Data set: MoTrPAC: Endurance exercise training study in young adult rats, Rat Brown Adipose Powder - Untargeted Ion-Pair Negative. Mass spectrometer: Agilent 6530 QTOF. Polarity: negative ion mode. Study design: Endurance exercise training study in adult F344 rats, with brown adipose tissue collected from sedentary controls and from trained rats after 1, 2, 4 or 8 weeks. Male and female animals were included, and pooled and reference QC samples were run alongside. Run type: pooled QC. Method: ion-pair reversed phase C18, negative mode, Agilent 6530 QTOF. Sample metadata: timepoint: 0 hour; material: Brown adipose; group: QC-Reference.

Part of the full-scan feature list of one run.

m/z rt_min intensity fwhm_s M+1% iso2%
440.969 5.32 1.9e3 52 - -
658.946 5.32 1.7e3 14 - -
480.987 5.34 3.6e3 24 - -
693.925 5.34 2.0e3 22 - -
505.000 5.34 1.9e3 66 - -
611.924 5.35 2.9e3 28 - -
467.034 5.35 2.1e3 7 - -
202.987 5.35 1.9e3 37 - -
340.994 5.37 3.2e3 50 - -
574.955 5.37 2.1e3 9 - -
648.197 5.37 2.0e3 5 - -
450.917 5.37 1.8e3 9 - -
432.951 5.37 1.8e3 11 - -
267.935 5.39 6.7e3 87 - -
491.964 5.39 2.7e3 58 - -
363.922 5.39 2.4e3 59 - -
352.949 5.39 2.1e3 31 - -
523.908 5.39 2.0e3 52 - -
480.881 5.39 1.9e3 47 - -
544.978 5.39 1.9e3 8 - -
387.025 5.39 1.9e3 25 - -
498.984 5.40 3.3e3 43 - -
289.882 5.40 3.1e3 55 - -
415.979 5.40 2.8e3 39 - -
390.965 5.40 2.3e3 37 - -
476.959 5.40 2.2e3 38 - -
558.965 5.40 2.1e3 10 - -
531.979 5.40 2.0e3 52 - -
409.961 5.40 1.9e3 40 - -
647.894 5.40 1.8e3 15 - -
593.952 5.40 1.8e3 44 - -
511.951 5.42 3.8e3 56 38 -
415.062 5.42 3.6e3 4 - -
422.997 5.42 3.6e3 41 - -
416.979 5.42 3.3e3 18 - -
455.994 5.42 3.1e3 55 - -
573.967 5.42 3.0e3 33 - -
432.981 5.42 2.6e3 6 - -
449.917 5.42 2.6e3 83 - -
586.936 5.42 2.2e3 80 - -
491.050 5.42 1.9e3 5 - -
531.920 5.44 2.8e3 31 - -
484.905 5.44 2.2e3 37 - -
527.913 5.44 2.0e3 7 - -
414.978 5.45 1.9e3 17 - -
135.030 5.47 4.6e3 9 - -
532.926 5.49 2.1e3 10 - -
448.920 5.49 2.0e3 4 - -
445.920 5.49 1.9e3 25 - -
230.870 5.49 1.8e3 33 - -
332.975 5.49 1.8e3 4 - -
607.904 5.49 1.7e3 21 - -
375.019 5.50 3.5e3 10 - -
293.017 5.50 2.9e3 11 - -
334.977 5.50 2.5e3 49 - -
431.942 5.50 1.9e3 50 - -
730.202 5.50 1.8e3 5 - -
353.962 5.52 2.6e3 62 - -
449.977 5.52 2.0e3 10 - -
611.917 5.55 1.9e3 9 - -
505.935 5.57 1.8e3 49 - -
492.954 5.57 1.8e3 4 - -
372.963 5.59 6.1e3 6 - -
355.042 5.59 5.6e3 5 - -
362.292 5.59 5.4e3 5 - -
547.084 5.59 3.0e3 4 - -
371.006 5.59 2.7e3 5 - -
388.979 5.59 2.5e3 5 - -
373.991 5.59 2.4e3 84 - -
453.010 5.59 2.3e3 5 - -
437.044 5.59 1.9e3 6 - -
569.068 5.59 1.8e3 4 - -
241.083 5.60 3.2e3 4 - -
414.037 5.60 2.1e3 5 - -
433.177 5.62 2.5e3 6 - -
574.962 5.62 1.8e3 15 - -
447.922 5.63 3.8e3 13 - -
504.934 5.63 2.9e3 61 - -
390.969 5.63 2.7e3 20 - -
462.925 5.63 2.5e3 32 - -
464.921 5.63 1.9e3 30 - -
485.032 5.65 4.1e3 6 31 -
258.864 5.65 2.5e3 5 - -
527.918 5.65 1.9e3 10 - -
331.981 5.67 2.2e3 66 - -
462.930 5.67 2.0e3 7 - -
474.964 5.67 2.0e3 13 - -
664.896 5.67 1.8e3 22 - -
748.124 5.68 6.1e3 6 38 -
232.976 5.68 5.3e3 24 - -
422.932 5.68 3.9e3 37 - -
377.004 5.68 3.5e3 7 - -
701.112 5.68 3.2e3 5 59 -
533.952 5.68 1.9e3 19 - -
730.202 5.70 7.2e3 7 31 -
406.096 5.70 4.0e3 5 - -
317.969 5.70 2.3e3 6 - -
424.017 5.70 2.1e3 8 - -
409.960 5.70 1.9e3 12 - -
479.913 5.70 1.8e3 11 - -
303.952 5.72 3.9e3 10 - -
363.973 5.72 3.1e3 8 - -
449.973 5.72 2.7e3 8 - -
112.988 5.72 2.4e3 9 - -
330.998 5.72 2.1e3 8 - -
385.955 5.72 1.8e3 8 - -
173.010 5.73 7.0e3 7 - -
142.998 5.73 4.4e3 6 - -
435.962 5.73 4.4e3 12 - -
347.025 5.73 3.3e3 4 - -
493.018 5.73 3.2e3 4 - -
370.953 5.73 3.0e3 8 - -
288.950 5.73 2.7e3 7 - -
445.977 5.73 2.6e3 8 - -
434.990 5.73 2.5e3 5 - -
352.980 5.73 2.2e3 5 - -
509.962 5.73 2.1e3 6 - -
399.941 5.73 2.1e3 7 - -
305.948 5.73 2.0e3 5 - -
452.955 5.73 2.0e3 5 - -
575.942 5.73 1.9e3 20 - -
511.028 5.75 7.4e3 6 28 -
586.097 5.75 6.4e3 4 28 -
399.028 5.75 5.2e3 7 - -
475.009 5.75 4.4e3 6 - -
521.046 5.75 4.1e3 7 - -
496.025 5.75 4.0e3 6 - -
589.106 5.75 2.8e3 4 - -
597.032 5.75 2.7e3 5 - -
349.012 5.75 2.7e3 6 - -
498.021 5.75 2.6e3 4 - -
397.032 5.75 2.3e3 5 - -
413.000 5.75 2.3e3 7 - -
99.009 5.75 2.2e3 6 - -
575.020 5.75 2.0e3 4 - -
510.969 5.75 1.9e3 8 - -
593.950 5.75 1.7e3 9 - -
481.954 5.77 6.4e3 7 - -
302.066 5.77 6.4e3 6 - -
554.982 5.77 3.5e3 6 - -
557.011 5.77 2.8e3 6 - -
312.095 5.77 2.5e3 6 - -
557.992 5.77 2.3e3 6 - -
340.996 5.77 2.2e3 12 - -
436.942 5.77 2.1e3 9 - -
366.014 5.77 1.9e3 5 - -
304.064 5.77 1.8e3 6 - -
546.036 5.77 1.7e3 7 - -
359.012 5.78 2.1e3 6 - -
530.930 5.78 1.8e3 6 - -
497.981 5.80 2.5e3 13 - -
516.960 5.80 1.7e3 8 - -
415.983 5.82 2.6e3 11 - -
292.992 5.82 2.0e3 93 - -
382.919 5.82 1.7e3 22 - -
251.974 5.83 5.7e3 41 - -
117.929 5.85 3.7e3 17 - -
306.083 5.85 3.4e3 6 - -
102.976 5.87 6.9e3 21 - -
100.934 5.87 5.0e3 6 - -
115.921 5.87 4.7e3 17 - -
118.925 5.87 4.0e3 78 - -
263.994 5.87 3.5e3 28 - -
131.945 5.87 2.8e3 6 - -
454.064 5.87 2.8e3 4 - -
201.958 5.87 2.7e3 8 - -
426.031 5.87 1.8e3 5 - -
119.036 5.88 4.5e3 6 - -
362.293 5.92 3.1e3 6 - -
308.099 5.93 6.9e3 7 - -
632.204 5.93 3.1e3 6 - -
396.116 5.93 1.9e3 9 - -
316.034 5.95 5.5e3 6 - -
443.811 5.95 4.8e3 4 - -
209.031 5.95 4.3e3 9 - -
87.009 5.95 4.1e3 8 - -
129.020 5.95 3.9e3 6 - -
406.075 5.95 3.9e3 5 - -
228.945 5.95 2.9e3 8 - -
178.884 5.95 2.6e3 7 - -
290.944 5.95 2.3e3 9 - -
401.057 5.95 2.1e3 5 - -
383.046 5.95 2.0e3 7 - -
526.823 5.97 7.3e3 6 - -
624.801 5.97 7.2e3 5 - -
759.725 5.97 5.5e3 5 - -
147.031 5.97 5.2e3 6 - -
196.895 5.97 4.9e3 7 14 -
582.068 5.97 4.7e3 5 22 -
446.820 5.97 3.3e3 4 - -
800.001 5.97 3.1e3 7 - -
836.098 5.97 2.6e3 4 - -
762.730 5.97 2.4e3 4 - -
198.917 5.97 2.4e3 6 - -
680.043 5.97 2.2e3 5 - -
664.753 5.97 2.1e3 4 - -
288.996 5.97 1.8e3 5 - -
101.025 5.98 2.2e3 4 - -
646.784 6.00 6.1e3 5 - -
428.847 6.00 5.6e3 6 - -
630.818 6.00 5.1e3 5 - -
434.864 6.00 4.3e3 7 - -
750.776 6.00 3.7e3 6 - -
864.719 6.00 3.3e3 7 - -
548.807 6.00 2.8e3 8 - -
1017.964 6.00 2.8e3 6 - -
296.896 6.00 1.9e3 4 - -
882.693 6.00 1.7e3 5 - -
611.145 6.02 4.5e3 9 - -
336.887 6.02 2.7e3 8 - -
766.740 6.02 2.3e3 7 - -
652.801 6.03 4.1e3 6 - -
886.700 6.03 1.8e3 4 - -
668.764 6.03 1.8e3 7 - -
456.011 6.05 7.0e3 7 34 67
554.825 6.05 2.1e3 7 - -
450.829 6.05 1.8e3 9 - -
132.900 6.07 6.8e3 12 - -
137.892 6.07 4.6e3 17 - -
99.926 6.07 3.6e3 20 - -
472.006 6.07 2.0e3 15 32 56
436.944 6.08 3.5e3 14 39 74
270.797 6.08 2.2e3 17 - -
403.944 6.08 2.0e3 16 - -
94.925 6.17 3.2e3 9 - -
74.940 6.17 2.4e3 15 - -
155.866 6.18 4.3e3 17 - -
153.868 6.20 5.3e3 17 - -
92.928 6.20 4.9e3 8 - -
146.866 6.20 2.8e3 12 - -
144.869 6.20 2.7e3 12 - -
164.839 6.27 2.0e3 10 - -
217.003 6.32 6.6e3 5 - -
957.970 6.32 5.4e3 22 23 -
374.992 6.32 1.9e3 3 - -
299.005 6.33 3.3e3 4 - -
59.014 6.33 3.2e3 5 - -
141.017 6.33 2.0e3 6 - -
439.096 6.35 2.4e3 5 - -
406.317 6.40 3.5e3 8 - -
197.807 6.40 2.9e3 5 - -
195.811 6.40 2.6e3 5 - -
422.058 6.42 3.5e3 9 19 -
370.223 6.42 2.7e3 6 - -
425.066 6.43 6.9e3 8 - -
310.044 6.43 3.8e3 8 - -
316.061 6.43 3.6e3 8 - -
204.048 6.43 3.1e3 9 - -
437.021 6.43 2.9e3 8 - -
549.033 6.43 1.7e3 7 - -
240.049 6.45 6.6e3 6 11 -
346.990 6.45 5.7e3 6 - -
531.062 6.45 4.7e3 8 28 -
501.051 6.45 4.6e3 6 20 -
459.005 6.45 4.0e3 5 - -
352.062 6.45 3.8e3 6 - -
395.055 6.45 3.5e3 6 - -
471.041 6.45 3.5e3 7 - -
346.047 6.45 3.4e3 6 - -
325.008 6.45 3.2e3 9 - -
231.968 6.45 2.7e3 9 - -
392.048 6.45 2.2e3 6 - -
280.034 6.45 2.0e3 6 - -
349.999 6.45 1.9e3 8 - -
458.058 6.47 4.3e3 6 - -
365.043 6.47 3.4e3 5 - -
477.003 6.47 3.0e3 6 - -
283.041 6.47 2.6e3 6 - -
426.993 6.47 2.5e3 8 - -
404.946 6.47 2.2e3 3 - -
364.992 6.47 2.0e3 4 - -
314.981 6.47 1.9e3 4 - -
431.023 6.47 1.8e3 5 - -
171.027 6.48 7.1e3 7 - -
441.030 6.48 5.8e3 7 24 -
483.020 6.48 3.9e3 4 - -
335.033 6.48 3.1e3 9 - -
206.961 6.48 3.0e3 6 - -
444.960 6.48 2.8e3 10 - -
523.032 6.48 2.2e3 9 - -
148.980 6.48 2.1e3 16 - -
338.962 6.48 1.9e3 11 - -
291.989 6.48 1.8e3 19 - -
252.979 6.48 1.7e3 6 - -
204.966 6.50 7.0e3 8 - -
411.019 6.50 7.0e3 11 16 -
368.972 6.50 4.9e3 11 - -
371.006 6.50 4.7e3 12 - -
535.012 6.50 3.7e3 14 - -
446.991 6.50 3.0e3 8 - -
401.015 6.50 2.8e3 6 - -
180.920 6.50 2.7e3 9 - -
565.020 6.50 2.4e3 9 - -
417.033 6.50 2.3e3 15 - -
370.967 6.50 2.2e3 13 - -
405.004 6.50 2.1e3 8 - -
288.963 6.50 2.1e3 11 - -
306.951 6.50 1.9e3 10 - -
453.008 6.52 6.1e3 9 - -
286.969 6.52 4.9e3 10 - -
493.022 6.52 2.8e3 11 - -
216.854 6.52 2.2e3 25 - -
362.958 6.52 2.2e3 5 - -
526.958 6.52 2.0e3 15 - -
446.950 6.52 1.8e3 10 - -
418.970 6.52 1.7e3 8 - -
368.970 6.53 3.4e3 8 - -
450.975 6.53 3.2e3 12 - -
528.989 6.53 2.4e3 19 - -
532.976 6.53 1.9e3 15 - -
222.969 6.53 1.8e3 9 - -
371.032 6.55 1.9e3 10 - -
229.012 6.57 4.8e3 6 - -
416.980 6.57 4.7e3 17 - -
436.949 6.57 3.3e3 23 - -
412.935 6.57 1.9e3 4 - -
539.000 6.57 1.9e3 5 - -
289.034 6.58 7.2e3 7 - -
358.947 6.58 3.9e3 10 - -
311.015 6.58 3.1e3 7 - -
469.027 6.58 3.0e3 13 - -
310.202 6.58 3.0e3 21 - -
600.951 6.58 2.4e3 13 - -
258.992 6.58 2.3e3 18 - -
429.011 6.58 2.2e3 7 - -
236.947 6.58 1.9e3 9 - -
524.961 6.58 1.9e3 9 - -
276.941 6.60 5.2e3 15 - -
358.950 6.60 4.6e3 10 - -
392.965 6.60 4.5e3 20 - -
400.976 6.60 4.1e3 11 - -
587.001 6.60 3.7e3 14 - -
334.978 6.60 3.5e3 13 - -
347.008 6.60 3.4e3 6 - -
259.022 6.60 3.3e3 22 - -
482.979 6.60 3.2e3 13 - -
318.973 6.60 2.8e3 9 - -
476.959 6.60 2.7e3 9 - -
210.931 6.60 2.4e3 6 - -
374.934 6.60 2.3e3 10 - -
458.925 6.60 2.3e3 11 - -
622.973 6.60 2.1e3 14 - -
192.959 6.60 2.1e3 16 - -
408.986 6.60 1.9e3 11 - -
212.923 6.60 1.8e3 5 - -
369.029 6.60 1.8e3 9 - -
462.122 6.60 1.7e3 17 - -
316.979 6.62 6.8e3 23 - -
347.046 6.62 4.2e3 7 - -
456.996 6.62 3.3e3 17 - -
318.976 6.62 3.0e3 24 - -
282.958 6.62 2.8e3 14 - -
287.025 6.62 2.8e3 6 - -
546.987 6.62 2.3e3 19 - -
442.966 6.62 2.2e3 8 - -
404.963 6.62 2.2e3 7 - -
604.971 6.62 2.2e3 9 - -
548.997 6.62 1.9e3 5 - -
323.002 6.63 3.4e3 5 - -
598.960 6.63 2.9e3 16 - -
200.955 6.63 2.5e3 14 - -
377.054 6.63 2.2e3 6 - -
235.979 6.63 2.0e3 19 - -
202.987 6.63 1.8e3 13 - -
553.074 6.63 1.8e3 4 - -
283.068 6.65 6.3e3 6 - -
146.983 6.65 5.8e3 7 - -
491.113 6.65 4.8e3 5 - -
531.094 6.65 3.9e3 8 - -
619.033 6.65 3.1e3 5 - -
401.023 6.65 3.0e3 6 - -
527.069 6.65 2.5e3 9 - -
365.068 6.65 2.3e3 7 - -
118.928 6.65 2.2e3 21 - -
451.028 6.65 2.1e3 9 - -
563.044 6.65 1.8e3 13 - -
601.060 6.65 1.7e3 6 - -
263.037 6.67 7.2e3 7 22 -
587.143 6.67 6.9e3 6 - -
307.068 6.67 5.3e3 7 - -
343.000 6.67 4.8e3 5 - -
225.064 6.67 4.8e3 6 - -
116.972 6.67 4.4e3 14 - -
507.135 6.67 4.1e3 5 - -
511.157 6.67 4.1e3 5 - -
399.026 6.67 3.8e3 6 - -
315.097 6.67 3.8e3 6 - -
489.104 6.67 3.3e3 5 - -
589.138 6.67 3.3e3 4 - -
669.166 6.67 2.8e3 4 - -
368.153 6.67 2.8e3 15 - -
523.113 6.67 2.7e3 6 - -
382.012 6.67 2.5e3 25 - -
643.053 6.67 2.3e3 8 - -
519.060 6.67 2.2e3 6 - -
609.064 6.67 1.8e3 6 - -
305.023 6.68 6.9e3 21 - -
525.080 6.68 6.8e3 8 27 -
449.091 6.68 6.6e3 7 24 28
461.045 6.68 6.3e3 7 - -
